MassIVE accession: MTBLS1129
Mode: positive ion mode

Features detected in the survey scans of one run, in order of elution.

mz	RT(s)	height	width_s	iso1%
380.268	636	8.2e3	2	-
599.501	636	8.0e3	3	-
395.759	636	7.9e3	2	-
334.205	636	7.7e3	2	-
674.510	636	7.1e3	2	-
406.284	636	7.1e3	2	-
526.329	636	6.7e3	2	-
424.271	636	6.6e3	2	-
437.787	636	6.6e3	3	72
548.406	636	6.3e3	2	-
346.257	636	6.3e3	1	-
401.869	636	6.1e3	1	-
391.280	636	5.8e3	3	-
800.628	636	5.8e3	2	-
427.328	636	5.6e3	2	-
316.913	636	5.5e3	2	-
382.752	636	5.1e3	1	-
345.209	636	4.9e3	1	-
349.817	636	4.4e3	1	-
583.506	636	4.3e3	2	-
752.050	636	4.0e3	1	-
796.594	637	3.2e4	3	-
627.533	637	3.0e4	3	43
100.957	637	1.9e4	3	-
248.900	637	1.9e4	8	-
577.519	637	1.7e4	3	35
407.758	637	1.6e4	3	47
143.980	637	1.5e4	2	-
601.517	637	1.4e4	2	39
625.516	637	1.2e4	2	-
335.164	637	8.8e3	2	-
629.551	637	7.6e3	2	-
408.787	637	7.3e3	3	-
265.900	637	7.2e3	8	-
549.491	637	7.1e3	2	-
370.753	637	6.4e3	3	-
372.746	637	5.9e3	3	-
473.238	637	5.8e3	3	62
497.745	637	5.4e3	2	-
701.545	637	4.8e3	2	-
369.743	637	4.6e3	2	-
537.710	637	4.1e3	1	-
202.895	637	3.8e3	9	-
247.891	637	2.5e4	4	-
347.817	637	1.8e4	14	-
299.890	637	1.0e4	3	34
420.764	637	7.6e3	2	-
359.166	637	7.0e3	2	-
393.740	637	6.9e3	2	-
432.766	637	6.2e3	2	-
463.257	637	5.9e3	2	-
407.251	637	4.9e3	2	-
549.484	637	4.7e3	3	-
472.231	637	4.7e3	2	-
269.919	637	4.5e3	2	-
480.723	637	3.9e3	3	-
165.985	637	3.9e4	4	-
163.990	637	3.6e4	3	-
167.985	637	9.3e3	4	-
434.302	637	4.5e3	2	-
466.215	637	4.4e3	2	-
369.349	638	2.1e4	4	30
124.956	638	1.7e4	4	-
953.429	638	8.5e3	1	-
135.991	638	6.9e3	4	-
217.107	638	4.8e3	4	-
951.416	638	4.1e3	1	-
241.884	638	3.5e4	2	-
90.507	638	2.5e4	5	-
225.911	638	1.6e4	3	-
133.926	638	1.4e4	3	-
261.888	638	1.0e4	5	-
303.884	638	9.9e3	7	-
186.955	638	7.7e3	7	-
279.092	638	6.4e3	20	-
279.859	638	5.6e3	3	-
945.405	638	5.4e3	1	-
197.914	638	4.5e3	3	-
117.958	638	4.5e3	6	-
941.394	638	3.8e3	1	-
131.928	638	3.5e4	3	-
174.954	638	2.8e4	3	-
111.983	638	2.3e4	11	-
99.512	638	8.8e3	5	-
127.967	638	8.6e3	3	-
277.856	638	8.6e3	3	-
254.915	638	7.8e3	3	-
155.974	638	6.7e3	5	-
238.943	638	5.9e3	4	-
213.888	638	5.1e3	2	-
184.986	638	4.9e3	4	-
201.975	638	4.6e3	3	-
245.914	638	4.5e3	6	-
296.860	638	4.4e3	3	-
100.510	638	4.0e3	5	-
280.887	638	3.9e3	5	-
142.976	639	2.9e4	9	-
258.887	639	2.3e4	11	-
126.970	639	1.6e4	4	-
184.002	639	1.3e4	10	-
98.512	639	1.3e4	13	-
91.504	639	1.0e4	5	-
278.891	639	9.8e3	3	-
108.961	639	6.7e3	6	-
90.008	639	6.0e3	8	-
136.462	639	5.4e3	7	-
243.922	639	5.3e3	4	-
305.902	639	4.3e3	6	-
72.937	639	3.8e3	27	-
81.521	639	2.5e4	8	-
276.895	639	1.8e4	23	-
68.994	639	1.4e4	6	-
125.082	639	1.1e4	7	-
165.112	639	8.7e3	5	-
149.081	639	6.2e3	123	-
294.862	639	4.9e3	4	-
195.992	639	4.3e3	7	-
118.064	639	1.2e4	13	10
149.956	640	7.0e3	7	-
262.915	640	3.9e3	5	-
275.888	640	1.7e4	9	-
61.008	640	8.1e3	8	-
129.068	640	4.2e3	5	-
239.966	641	1.7e4	8	-
247.894	641	2.0e4	3	-
392.815	641	1.4e4	8	-
236.939	641	7.8e3	10	-
215.924	641	5.5e3	4	-
82.014	641	5.2e3	13	-
112.956	641	1.7e4	12	-
176.971	641	1.5e4	15	-
331.843	641	7.8e3	10	-
244.946	641	6.0e3	11	-
167.012	642	2.4e4	17	-
297.874	642	7.8e3	12	-
237.907	642	6.8e3	9	-
257.975	642	5.6e3	11	-
219.899	642	3.1e4	10	4
208.942	642	2.0e4	14	-
282.903	642	4.0e3	3	-
260.925	643	2.7e4	11	-
226.955	643	4.1e3	14	-
325.870	643	3.8e3	12	-
171.992	643	2.6e4	21	-
272.933	643	8.5e3	10	-
148.976	644	7.1e3	15	-
261.898	647	4.4e3	3	-
302.926	649	5.1e3	26	-
218.974	650	7.3e3	18	-
261.895	650	4.7e3	7	-
234.946	650	3.9e3	3	-
257.979	651	4.2e3	6	-
182.985	652	3.8e4	33	-
246.864	652	4.8e3	7	-
231.901	652	3.9e3	5	-
318.898	653	6.8e3	21	-
259.895	653	1.2e4	25	-
152.995	653	5.1e3	29	-
155.990	654	5.9e3	14	-
334.871	654	5.4e3	19	-
246.864	657	4.1e3	2	-
261.895	657	4.2e3	5	-
336.909	658	6.3e3	30	-
236.939	658	6.2e3	14	-
234.946	658	4.9e3	7	-
217.994	659	4.2e3	3	-
200.995	660	2.4e4	27	-
88.953	660	2.1e4	2	-
198.941	660	1.4e4	2	-
280.099	660	8.3e3	2	-
100.113	660	7.4e3	2	-
77.038	660	7.3e3	1	-
368.847	660	6.1e3	1	-
234.949	661	4.8e3	4	-
112.956	661	5.0e3	27	-
219.899	662	5.4e3	3	-
307.905	662	3.9e3	55	-
234.946	662	4.4e3	4	-
219.896	664	4.6e3	3	-
305.900	665	8.1e3	32	-
279.907	665	4.0e3	7	-
236.939	666	5.6e3	3	-
236.073	667	1.9e4	7	-
142.972	667	7.7e3	4	-
111.983	667	6.3e3	3	-
234.949	669	3.9e3	9	-
257.979	670	5.5e3	10	-
219.899	671	4.4e3	3	-
111.969	671	5.5e3	23	-
236.939	671	5.2e3	3	-
155.977	672	4.3e3	17	-
257.975	673	6.3e3	6	-
219.896	673	3.8e3	7	-
142.974	673	7.7e3	5	-
236.942	675	4.7e3	2	-
219.005	677	6.3e3	14	-
257.979	678	7.3e3	5	-
236.939	678	5.1e3	3	-
254.997	678	5.3e3	29	-
278.935	681	3.8e3	61	-
